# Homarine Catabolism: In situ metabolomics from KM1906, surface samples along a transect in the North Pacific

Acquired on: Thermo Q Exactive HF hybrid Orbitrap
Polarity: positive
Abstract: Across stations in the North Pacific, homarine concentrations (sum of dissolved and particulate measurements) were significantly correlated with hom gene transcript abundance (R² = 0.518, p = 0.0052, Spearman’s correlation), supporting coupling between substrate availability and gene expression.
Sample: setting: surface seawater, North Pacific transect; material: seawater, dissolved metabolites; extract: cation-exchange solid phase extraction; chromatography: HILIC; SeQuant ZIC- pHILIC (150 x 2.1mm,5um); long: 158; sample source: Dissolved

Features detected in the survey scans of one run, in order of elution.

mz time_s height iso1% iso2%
366.373 295 2.3e4 - -
427.108 295 2.2e4 - -
145.060 296 2.6e4 - -
482.405 296 2.3e4 - -
158.081 296 2.3e4 - -
378.905 296 2.2e4 - -
182.081 296 1.8e4 - -
316.284 296 1.7e4 - -
240.232 296 1.7e4 - -
520.355 297 1.0e5 - -
292.014 297 9.8e4 - -
257.153 297 6.4e4 - -
148.993 297 4.1e4 - -
485.865 297 1.6e4 - -
154.119 298 5.1e4 - -
131.043 298 4.6e4 - -
216.020 298 3.6e4 - -
126.066 298 2.4e4 - -
318.300 298 1.8e4 - -
173.128 298 1.6e4 - -
134.096 299 2.2e4 - -
68.050 299 2.0e4 - -
234.133 299 1.7e4 - -
151.050 299 1.6e4 - -
227.212 299 1.6e4 - -
96.056 300 5.5e4 - -
120.056 300 5.5e4 - -
192.944 300 5.4e4 - -
234.185 300 4.8e4 - -
69.045 300 4.3e4 - -
107.061 300 4.2e4 - -
123.055 300 3.7e4 - -
110.072 300 3.4e4 - -
159.022 300 2.5e4 - -
106.065 300 2.3e4 - -
456.883 300 2.3e4 - -
304.248 300 2.3e4 - -
137.071 300 2.1e4 - -
178.050 300 2.0e4 - -
237.100 300 1.7e4 - -
141.113 301 6.5e4 - -
240.142 301 6.2e4 - -
200.128 301 4.3e4 - -
203.045 301 2.4e4 - -
70.041 301 2.2e4 - -
284.294 301 2.2e4 - -
139.112 301 2.0e4 - -
190.061 301 2.0e4 - -
197.097 301 2.0e4 - -
150.091 301 1.9e4 - -
180.102 301 1.9e4 - -
157.097 301 1.8e4 - -
239.096 301 1.7e4 - -
108.045 301 1.7e4 - -
264.159 301 1.6e4 - -
84.056 301 3.5e4 - -
140.011 301 2.6e4 - -
84.081 301 2.6e4 - -
144.077 301 2.1e4 - -
113.071 301 2.1e4 - -
343.154 302 2.0e4 - -
135.096 303 8.7e4 - -
204.065 303 4.3e4 - -
174.055 303 3.5e4 - -
112.087 303 3.2e4 - -
65.027 303 2.0e4 - -
257.056 303 1.9e4 - -
179.064 303 1.9e4 - -
330.264 303 1.9e4 - -
232.060 303 1.8e4 - -
128.071 304 7.9e4 - -
300.998 304 4.2e4 - -
180.040 304 3.8e4 - -
277.922 304 3.5e4 - -
173.071 304 2.3e4 - -
212.164 304 1.7e4 - -
278.202 304 1.6e4 - -
187.050 305 5.7e4 - -
171.101 305 1.8e4 - -
142.004 305 1.6e4 - -
114.066 306 4.9e4 - -
362.899 306 2.1e4 - -
249.184 306 1.8e4 - -
101.079 306 1.6e4 - -
288.289 307 3.1e4 - -
105.070 307 1.9e4 - -
158.096 307 1.6e4 - -
404.032 308 3.0e4 - -
214.050 308 2.5e4 - -
286.212 308 2.5e4 - -
87.056 309 3.5e4 - -
239.128 309 2.2e4 - -
160.023 309 1.9e4 - -
193.095 309 1.8e4 - -
136.076 309 1.7e4 - -
186.087 309 1.6e4 - -
314.147 310 2.5e4 - -
432.238 310 1.9e4 - -
180.982 310 1.7e4 - -
73.040 311 2.2e4 - -
339.088 311 1.8e4 - -
97.065 312 2.6e4 - -
193.134 312 2.5e4 - -
709.514 312 2.1e4 - -
358.233 312 1.8e4 - -
142.004 312 1.8e4 - -
425.267 312 1.7e4 - -
133.084 313 4.7e4 - -
123.941 313 2.7e4 - -
213.160 313 2.1e4 - -
170.154 313 1.9e4 - -
171.101 313 1.6e4 - -
289.248 314 2.2e4 - -
316.284 314 1.7e4 - -
275.175 314 1.6e4 - -
111.081 315 2.1e4 - -
218.211 315 1.9e4 - -
180.096 315 4.0e4 - -
153.077 315 1.8e4 - -
98.090 316 4.8e4 - -
187.126 316 3.1e4 - -
71.069 316 2.5e4 - -
156.029 316 2.3e4 - -
147.080 316 2.0e4 - -
125.096 316 1.9e4 - -
262.238 316 1.9e4 - -
141.113 317 8.1e4 - -
137.107 317 1.8e4 - -
319.054 318 5.7e4 - -
151.091 318 4.8e4 - -
246.243 318 2.3e4 - -
394.352 318 2.2e4 - -
302.305 318 1.8e4 - -
134.090 319 8.2e4 - -
357.098 319 2.8e4 - -
178.122 319 2.2e4 - -
226.160 320 5.0e4 - -
100.040 320 3.0e4 - -
235.080 320 2.4e4 - -
104.107 320 2.0e4 - -
401.887 320 1.8e4 - -
143.107 320 1.7e4 - -
182.108 321 4.8e4 - -
353.936 321 3.1e4 - -
324.217 321 3.1e4 - -
84.058 321 2.9e4 - -
191.164 321 2.6e4 - -
208.181 321 2.0e4 - -
172.152 322 4.0e4 - -
141.509 322 3.7e4 - -
213.113 322 3.0e4 - -
125.082 322 2.9e4 - -
120.081 322 2.5e4 - -
84.081 322 2.3e4 - -
356.279 322 2.2e4 - -
334.310 322 1.9e4 - -
226.210 322 1.9e4 - -
536.165 323 2.9e4 - -
475.297 323 2.4e4 - -
123.871 323 2.2e4 - -
225.065 323 2.0e4 - -
318.300 323 1.9e4 - -
156.149 324 4.1e4 - -
478.865 324 3.4e4 - -
198.185 324 2.8e4 - -
244.263 324 2.7e4 - -
198.128 324 2.6e4 - -
88.022 324 1.8e4 - -
223.977 325 6.6e4 - -
227.275 325 4.3e4 - -
243.207 325 2.5e4 - -
208.169 325 2.3e4 - -
105.045 326 4.1e4 - -
391.960 326 2.9e4 - -
188.128 326 2.1e4 - -
290.269 326 5.6e4 - -
75.094 326 3.1e4 - -
137.054 326 2.8e4 - -
230.044 326 2.5e4 - -
218.211 326 2.0e4 - -
139.112 326 2.0e4 - -
139.018 327 2.2e4 - -
134.090 328 7.6e4 - -
256.165 329 3.8e4 - -
357.098 329 3.5e4 - -
101.108 329 3.1e4 - -
399.890 329 2.1e4 - -
140.986 329 2.0e4 - -
99.092 329 2.0e4 - -
64.016 330 9.9e4 - -
91.030 330 7.2e4 - -
227.278 330 3.7e4 - -
250.051 330 3.3e4 - -
84.058 330 2.8e4 - -
123.939 330 1.9e4 - -
248.163 331 3.5e4 - -
224.070 331 3.4e4 - -
338.056 331 2.4e4 - -
144.087 332 4.1e4 - -
132.066 332 3.6e4 - -
140.107 332 3.3e4 - -
288.289 332 3.3e4 - -
89.060 332 2.7e4 - -
123.117 332 2.5e4 - -
95.070 332 1.8e4 - -
126.066 333 2.3e4 - -
88.096 333 2.0e4 - -
286.212 334 2.9e4 - -
116.071 334 2.9e4 - -
88.051 335 3.4e4 - -
111.081 335 2.6e4 - -
96.077 336 4.3e4 - -
166.086 336 3.2e4 - -
141.197 336 2.2e4 - -
135.096 336 1.0e5 - -
492.324 336 6.7e4 - -
141.510 336 5.3e4 - -
324.217 336 3.7e4 - -
709.514 336 2.9e4 - -
206.140 336 2.8e4 - -
119.061 337 8.6e4 - -
140.640 337 5.4e4 - -
388.211 337 3.4e4 - -
99.092 337 2.8e4 - -
227.274 338 4.2e4 - -
186.185 338 2.7e4 - -
113.079 338 2.5e4 - -
358.201 339 6.0e4 - -
79.042 339 2.1e4 - -
215.045 340 2.8e4 - -
343.154 340 2.3e4 - -
143.081 341 8.3e4 - -
708.512 341 4.8e4 - -
224.070 341 4.7e4 - -
144.138 341 3.9e4 - -
128.131 342 1.1e5 - -
167.045 342 4.3e4 - -
144.081 342 4.2e4 - -
357.098 342 4.0e4 - -
141.509 343 4.8e4 - -
520.355 343 4.1e4 - -
185.165 343 4.0e4 - -
67.042 343 3.6e4 - -
536.165 343 2.6e4 - -
336.326 344 6.3e4 - -
133.105 344 3.5e4 - -
129.102 344 2.9e4 - -
147.080 344 2.7e4 - -
164.053 344 2.7e4 - -
193.134 344 2.4e4 - -
213.160 344 2.2e4 - -
120.067 345 2.8e4 - -
60.058 345 2.8e4 - -
343.295 346 6.1e4 - -
140.107 346 4.1e4 - -
78.034 346 3.6e4 - -
204.065 346 2.8e4 - -
80.050 347 1.0e5 - -
81.045 347 1.0e5 - -
274.274 347 8.7e4 - -
97.051 347 6.3e4 - -
96.056 347 6.2e4 - -
227.278 347 4.2e4 - -
384.358 347 3.9e4 - -
173.130 347 3.0e4 - -
218.211 347 2.5e4 - -
436.342 348 6.3e4 - -
369.135 348 6.0e4 - -
164.045 348 4.7e4 - -
85.051 348 4.0e4 - -
84.056 348 3.0e4 - -
117.102 348 2.2e4 - -
120.081 349 2.7e4 - -
128.143 349 1.9e4 - -
244.263 350 3.3e4 - -
399.891 350 1.6e4 - -
188.071 351 3.3e4 - -
141.510 351 3.2e4 - -
141.162 351 3.1e4 - -
107.086 351 2.4e4 - -
478.865 351 2.3e4 - -
101.060 352 2.8e4 - -
324.217 352 2.5e4 - -
334.311 352 2.0e4 - -
157.170 352 1.9e4 - -
108.045 353 3.6e4 - -
144.138 353 3.5e4 - -
239.128 353 2.3e4 - -
358.234 353 2.2e4 - -
339.088 354 2.7e4 - -
129.102 354 2.3e4 - -
89.060 354 2.2e4 - -
127.125 354 1.8e4 - -
102.067 355 4.9e4 - -
216.095 355 3.9e4 - -
150.027 355 2.6e4 - -
144.927 355 2.2e4 - -
302.305 355 2.0e4 - -
225.134 355 2.0e4 - -
425.266 355 1.9e4 - -
121.072 355 1.8e4 - -
160.133 355 1.6e4 - -
340.268 356 6.5e4 - -
371.327 356 2.2e4 - -
82.066 356 2.0e4 - -
447.347 356 1.8e4 - -
114.105 356 2.1e4 - -
101.079 356 1.7e4 - -
182.027 357 1.8e4 - -
185.165 358 2.9e4 - -
398.374 358 2.7e4 - -
126.128 358 2.0e4 - -
95.019 358 2.0e4 - -
200.070 358 1.8e4 - -
246.243 358 1.8e4 - -
180.982 358 1.7e4 - -
118.123 359 8.2e4 - -
199.049 359 1.7e4 - -
172.133 359 1.6e4 - -
168.123 359 1.6e4 - -
114.066 360 3.3e4 - -
264.159 360 2.2e4 - -
318.300 360 2.1e4 - -
438.379 360 1.9e4 - -
109.065 360 1.8e4 - -
105.070 360 1.7e4 - -
408.368 360 1.6e4 - -
128.054 360 1.6e4 - -
140.959 361 3.6e4 - -
249.185 361 2.1e4 - -
217.159 361 1.7e4 - -
262.238 361 1.6e4 - -
200.128 361 1.6e4 - -
343.154 362 2.3e4 - -
226.211 362 1.7e4 - -
195.027 363 6.4e4 - -
111.081 363 1.8e4 - -
318.028 364 3.0e4 - -
286.212 364 2.2e4 - -
297.041 364 1.8e4 - -
146.081 364 1.6e4 - -
709.515 365 1.7e4 - -
256.263 366 5.5e4 - -
149.071 366 2.7e4 - -
227.212 366 1.8e4 - -
188.032 366 1.7e4 - -
136.051 367 1.1e5 - -
287.951 367 2.9e4 - -
149.117 367 2.3e4 - -
166.086 368 1.9e4 - -
214.984 368 1.7e4 - -
428.275 368 1.6e4 - -
211.096 368 1.6e4 - -
493.327 368 2.3e4 - -
312.229 368 2.3e4 - -
482.405 368 2.1e4 - -
241.155 369 8.4e4 - -
236.952 369 4.0e4 - -
150.128 369 2.0e4 - -
128.071 369 1.7e4 - -
138.091 369 1.6e4 - -
288.113 370 1.8e4 - -
273.253 371 2.2e4 - -
208.170 371 2.1e4 - -
437.346 371 1.9e4 - -
177.066 371 1.8e4 - -
113.060 371 1.7e4 - -
392.287 372 4.8e4 - -
322.910 372 2.1e4 - -
228.123 372 2.0e4 - -
194.997 372 1.6e4 - -
227.212 373 1.8e4 - -
160.097 373 1.6e4 - -
399.891 374 1.9e4 - -
135.117 374 1.6e4 - -
157.170 376 1.7e4 - -
225.033 377 7.3e4 - -
170.154 377 2.4e4 - -
213.113 377 1.7e4 - -
460.270 377 1.6e4 - -
261.121 378 7.4e4 - -
211.108 378 3.4e4 - -
153.077 379 2.0e4 - -
239.128 379 1.9e4 - -
415.211 379 1.6e4 - -
141.066 380 5.9e4 - -
315.301 380 4.7e4 - -
552.871 380 2.3e4 - -
98.091 381 2.1e4 - -
141.038 381 2.0e4 - -
212.164 381 1.9e4 - -
401.887 381 1.8e4 - -
289.248 382 2.5e4 - -
162.066 382 2.3e4 - -
216.159 382 1.9e4 - -
366.373 382 1.8e4 - -
168.065 382 1.7e4 - -
259.169 382 1.6e4 - -
191.053 383 2.7e4 - -
382.877 383 2.3e4 - -
